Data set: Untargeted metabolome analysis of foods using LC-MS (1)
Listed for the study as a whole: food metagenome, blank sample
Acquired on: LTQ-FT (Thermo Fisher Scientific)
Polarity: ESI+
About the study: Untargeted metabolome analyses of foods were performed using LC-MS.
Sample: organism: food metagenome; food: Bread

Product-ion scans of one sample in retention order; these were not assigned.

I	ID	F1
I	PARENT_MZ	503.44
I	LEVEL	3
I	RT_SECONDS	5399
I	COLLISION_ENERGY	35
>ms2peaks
444.247 100; 443.274 17

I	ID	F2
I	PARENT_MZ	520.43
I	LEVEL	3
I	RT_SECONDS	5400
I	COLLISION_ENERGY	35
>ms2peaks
502.495 100; 183.937 23; 277.337 14

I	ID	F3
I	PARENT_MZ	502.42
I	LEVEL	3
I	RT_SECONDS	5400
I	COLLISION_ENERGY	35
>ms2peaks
443.280 100; 181.199 21; 319.269 6

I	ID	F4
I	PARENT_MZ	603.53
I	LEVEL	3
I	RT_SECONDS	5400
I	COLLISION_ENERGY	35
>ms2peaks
265.313 100; 191.192 96; 263.303 90; 529.619 80; 341.285 66; 249.229 34; 285.469 32; 247.094 27; 547.694 25; 223.897 24
245.608 17; 193.218 15; 321.392 12

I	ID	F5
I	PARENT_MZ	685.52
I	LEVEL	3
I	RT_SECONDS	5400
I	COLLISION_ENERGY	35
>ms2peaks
626.561 100; 502.457 62; 625.682 15; 274.503 10; 267.474 8; 264.364 7; 219.881 6

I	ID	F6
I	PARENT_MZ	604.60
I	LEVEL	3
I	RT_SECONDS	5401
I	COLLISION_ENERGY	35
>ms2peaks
529.572 100; 264.165 98; 321.120 81; 266.802 78; 265.438 67; 249.625 67; 247.489 50; 342.362 44; 191.147 40; 285.399 28
319.373 27; 195.221 26; 586.956 21; 185.262 17; 339.503 15; 175.379 14

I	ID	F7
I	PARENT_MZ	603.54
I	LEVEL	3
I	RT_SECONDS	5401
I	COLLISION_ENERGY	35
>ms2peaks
265.241 100; 529.632 80; 235.324 61; 263.534 42; 319.372 37; 405.473 35; 191.281 23; 247.176 14

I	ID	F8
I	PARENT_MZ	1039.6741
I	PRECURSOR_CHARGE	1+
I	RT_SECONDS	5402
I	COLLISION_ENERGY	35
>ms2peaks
520.446 100; 502.411 34; 623.312 10; 534.462 7

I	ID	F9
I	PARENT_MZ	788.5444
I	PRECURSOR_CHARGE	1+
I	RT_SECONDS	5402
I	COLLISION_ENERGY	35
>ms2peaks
603.548 100

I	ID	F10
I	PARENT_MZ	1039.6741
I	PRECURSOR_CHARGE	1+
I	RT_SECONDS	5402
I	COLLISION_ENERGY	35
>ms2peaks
520.396 100; 521.323 63; 503.491 32; 502.357 32; 623.390 15; 535.381 8

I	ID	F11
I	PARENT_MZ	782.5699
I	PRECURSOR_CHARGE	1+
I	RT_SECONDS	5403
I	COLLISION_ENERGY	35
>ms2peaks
478.373 100; 509.437 65; 262.051 48; 422.885 41

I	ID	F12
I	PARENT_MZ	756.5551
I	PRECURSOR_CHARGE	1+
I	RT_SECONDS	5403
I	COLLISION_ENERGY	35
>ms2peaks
594.281 100; 721.436 89; 625.396 64; 262.226 56; 738.379 54; 393.358 47; 720.383 45; 712.282 43; 315.877 42; 615.504 41
571.111 41; 642.720 41; 697.170 38; 421.445 37; 614.088 33; 494.709 31; 601.460 30; 515.281 28; 667.506 21; 682.601 18
608.410 16; 478.484 13; 614.797 13; 228.972 10

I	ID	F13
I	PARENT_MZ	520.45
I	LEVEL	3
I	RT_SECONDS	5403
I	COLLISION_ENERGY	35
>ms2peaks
502.432 100; 183.960 15

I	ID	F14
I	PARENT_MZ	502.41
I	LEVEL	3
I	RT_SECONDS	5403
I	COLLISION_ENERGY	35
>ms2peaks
443.373 100; 289.527 5; 271.333 4

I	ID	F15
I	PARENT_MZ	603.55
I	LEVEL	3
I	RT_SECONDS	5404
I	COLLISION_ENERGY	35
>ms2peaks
263.831 100; 325.313 44; 321.306 32; 231.045 30; 265.113 25; 267.501 21; 301.445 21; 205.085 19; 339.301 16; 511.386 15
266.746 15; 335.469 15; 189.197 9

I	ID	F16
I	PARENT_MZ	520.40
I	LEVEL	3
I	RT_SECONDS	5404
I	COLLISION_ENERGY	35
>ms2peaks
502.384 100; 184.016 21

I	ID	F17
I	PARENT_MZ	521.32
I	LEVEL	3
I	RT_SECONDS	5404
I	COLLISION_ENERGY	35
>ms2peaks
503.380 100; 502.413 30; 184.011 8

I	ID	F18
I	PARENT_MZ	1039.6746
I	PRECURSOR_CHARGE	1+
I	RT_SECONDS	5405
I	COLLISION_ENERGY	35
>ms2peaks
520.372 100; 502.416 33; 534.452 9; 623.354 6

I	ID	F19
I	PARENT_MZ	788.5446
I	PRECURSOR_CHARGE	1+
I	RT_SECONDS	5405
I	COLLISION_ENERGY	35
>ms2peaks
603.474 100

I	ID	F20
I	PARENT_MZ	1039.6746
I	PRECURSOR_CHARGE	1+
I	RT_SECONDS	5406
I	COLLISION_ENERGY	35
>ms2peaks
520.379 100; 521.373 47; 502.422 32; 503.479 16; 623.397 8; 624.265 8

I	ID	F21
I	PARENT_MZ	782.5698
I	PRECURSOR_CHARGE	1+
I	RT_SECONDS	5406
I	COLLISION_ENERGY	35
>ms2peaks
478.247 100; 502.532 91; 641.907 78; 344.667 38; 520.432 33; 526.372 30; 719.711 21; 468.356 20; 308.330 19; 391.218 12
709.283 11; 522.516 9; 518.439 9

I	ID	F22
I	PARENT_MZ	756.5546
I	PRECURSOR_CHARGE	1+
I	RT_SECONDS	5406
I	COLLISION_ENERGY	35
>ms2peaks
725.213 100; 434.530 40; 535.896 33

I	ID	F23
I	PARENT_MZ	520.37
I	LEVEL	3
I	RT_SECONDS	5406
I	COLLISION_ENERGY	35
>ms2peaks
502.427 100; 184.051 20

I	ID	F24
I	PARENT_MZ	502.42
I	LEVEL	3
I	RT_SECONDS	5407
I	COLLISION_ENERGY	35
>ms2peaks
443.347 100

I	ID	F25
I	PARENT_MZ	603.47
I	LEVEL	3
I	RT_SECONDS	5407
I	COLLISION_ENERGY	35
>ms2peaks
529.562 100; 267.148 46; 250.953 35; 221.210 32; 265.135 30; 263.301 28; 325.775 24; 245.259 22; 199.795 20; 301.479 19
247.400 18; 389.315 16; 241.117 15; 249.087 14; 339.672 12; 235.394 12; 547.503 12; 319.255 10; 223.269 9; 341.581 8
409.534 7; 320.916 6

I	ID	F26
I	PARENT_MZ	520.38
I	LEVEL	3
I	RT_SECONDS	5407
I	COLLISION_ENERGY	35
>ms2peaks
502.376 100; 184.027 34

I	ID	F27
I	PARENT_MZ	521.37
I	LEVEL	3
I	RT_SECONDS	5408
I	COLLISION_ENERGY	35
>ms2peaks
503.487 100; 184.115 14

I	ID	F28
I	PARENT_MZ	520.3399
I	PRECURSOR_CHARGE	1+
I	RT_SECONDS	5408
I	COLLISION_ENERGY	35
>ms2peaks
502.423 100; 184.001 15

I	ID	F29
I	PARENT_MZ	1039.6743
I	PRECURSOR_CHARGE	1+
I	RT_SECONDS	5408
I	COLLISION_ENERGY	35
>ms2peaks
521.411 100; 520.377 100; 502.408 35; 503.518 30; 623.444 12; 535.407 7; 981.497 6; 443.288 5

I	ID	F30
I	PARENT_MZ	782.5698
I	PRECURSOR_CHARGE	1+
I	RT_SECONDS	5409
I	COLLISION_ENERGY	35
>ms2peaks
597.590 100; 469.265 94; 738.677 61; 544.300 43; 262.052 33; 520.551 33; 522.178 33; 504.724 30; 410.948 21; 333.720 21

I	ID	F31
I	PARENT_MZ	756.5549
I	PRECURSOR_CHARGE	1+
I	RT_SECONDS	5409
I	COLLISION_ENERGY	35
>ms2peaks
615.620 100; 614.361 84; 738.688 66; 500.508 50; 390.666 37; 478.771 31; 391.914 28; 447.441 27; 721.408 26; 354.407 23
611.252 20; 508.960 17; 496.524 15; 697.628 12; 494.278 11; 670.539 10; 483.660 5

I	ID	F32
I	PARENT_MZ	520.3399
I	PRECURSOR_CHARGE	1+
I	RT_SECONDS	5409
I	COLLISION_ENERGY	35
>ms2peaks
504.417 100; 503.591 11; 184.089 9; 185.066 6

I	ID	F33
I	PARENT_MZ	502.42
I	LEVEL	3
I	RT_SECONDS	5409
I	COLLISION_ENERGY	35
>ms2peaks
443.255 100

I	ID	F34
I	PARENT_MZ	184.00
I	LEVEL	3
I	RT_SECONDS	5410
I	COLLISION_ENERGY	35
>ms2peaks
85.957 100; 124.958 49; 165.986 26; 60.110 13; 70.824 6

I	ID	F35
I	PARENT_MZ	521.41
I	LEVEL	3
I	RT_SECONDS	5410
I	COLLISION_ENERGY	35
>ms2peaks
503.384 100; 184.006 23; 185.055 4

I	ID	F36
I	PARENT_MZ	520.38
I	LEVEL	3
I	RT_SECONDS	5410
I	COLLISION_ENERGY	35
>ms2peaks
502.416 100; 184.121 45

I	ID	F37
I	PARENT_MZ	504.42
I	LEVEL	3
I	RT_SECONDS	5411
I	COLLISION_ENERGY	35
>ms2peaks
445.371 100; 444.421 22; 265.669 5

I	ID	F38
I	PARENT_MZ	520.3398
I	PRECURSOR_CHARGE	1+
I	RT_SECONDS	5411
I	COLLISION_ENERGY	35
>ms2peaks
502.409 100; 184.074 13

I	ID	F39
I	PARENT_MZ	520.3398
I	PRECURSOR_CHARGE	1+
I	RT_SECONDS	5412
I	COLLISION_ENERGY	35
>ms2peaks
504.392 100; 184.004 11; 185.089 5; 186.024 4

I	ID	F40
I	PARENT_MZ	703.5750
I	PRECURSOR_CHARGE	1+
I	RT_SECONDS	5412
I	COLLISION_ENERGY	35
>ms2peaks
686.554 100; 687.631 56; 564.430 29; 563.279 28; 685.581 11; 669.163 6; 616.432 6; 631.051 4

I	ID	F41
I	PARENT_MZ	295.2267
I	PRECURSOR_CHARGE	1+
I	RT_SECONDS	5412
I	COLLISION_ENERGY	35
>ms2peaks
277.160 100

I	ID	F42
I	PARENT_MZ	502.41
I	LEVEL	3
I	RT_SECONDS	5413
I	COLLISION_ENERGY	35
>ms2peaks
443.272 100

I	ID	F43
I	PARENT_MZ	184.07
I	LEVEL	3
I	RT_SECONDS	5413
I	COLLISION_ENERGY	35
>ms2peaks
85.985 100; 125.013 27; 59.958 11; 165.944 8

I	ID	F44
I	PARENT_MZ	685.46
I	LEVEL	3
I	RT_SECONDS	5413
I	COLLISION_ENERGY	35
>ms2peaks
626.293 100; 264.611 46; 502.579 23

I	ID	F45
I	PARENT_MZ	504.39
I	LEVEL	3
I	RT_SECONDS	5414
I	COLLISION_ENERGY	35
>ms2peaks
445.298 100; 444.307 20

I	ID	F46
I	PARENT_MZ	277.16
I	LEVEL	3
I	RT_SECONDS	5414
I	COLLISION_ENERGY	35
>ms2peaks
259.247 100; 241.122 74; 179.105 36; 165.126 35; 207.188 32; 149.120 31; 221.205 28; 163.078 26; 135.096 25; 235.230 24
161.086 24; 231.152 21; 217.241 17; 175.041 15; 189.112 13; 147.129 12; 177.082 12; 199.196 12; 193.224 11; 203.098 9
171.060 9; 167.113 9; 173.093 9; 92.989 9; 150.989 8; 94.955 8; 185.190 8; 180.985 7

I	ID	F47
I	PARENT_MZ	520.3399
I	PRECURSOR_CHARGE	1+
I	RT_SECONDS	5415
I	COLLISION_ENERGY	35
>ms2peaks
502.415 100; 184.063 16

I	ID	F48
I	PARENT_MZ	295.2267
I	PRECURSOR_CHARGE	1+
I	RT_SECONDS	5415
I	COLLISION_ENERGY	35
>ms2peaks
277.177 100

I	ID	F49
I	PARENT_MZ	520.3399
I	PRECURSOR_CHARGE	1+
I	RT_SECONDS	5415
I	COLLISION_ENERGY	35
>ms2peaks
503.391 100; 504.389 81; 184.064 17; 184.987 6

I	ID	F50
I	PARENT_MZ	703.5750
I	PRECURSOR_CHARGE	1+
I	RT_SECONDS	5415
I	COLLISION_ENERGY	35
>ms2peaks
686.458 100; 687.525 59; 462.393 15; 297.068 14; 667.400 12; 626.383 12; 682.320 9; 563.555 8; 397.768 4

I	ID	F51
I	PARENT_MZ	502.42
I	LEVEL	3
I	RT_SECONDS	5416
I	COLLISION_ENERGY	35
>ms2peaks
443.358 100
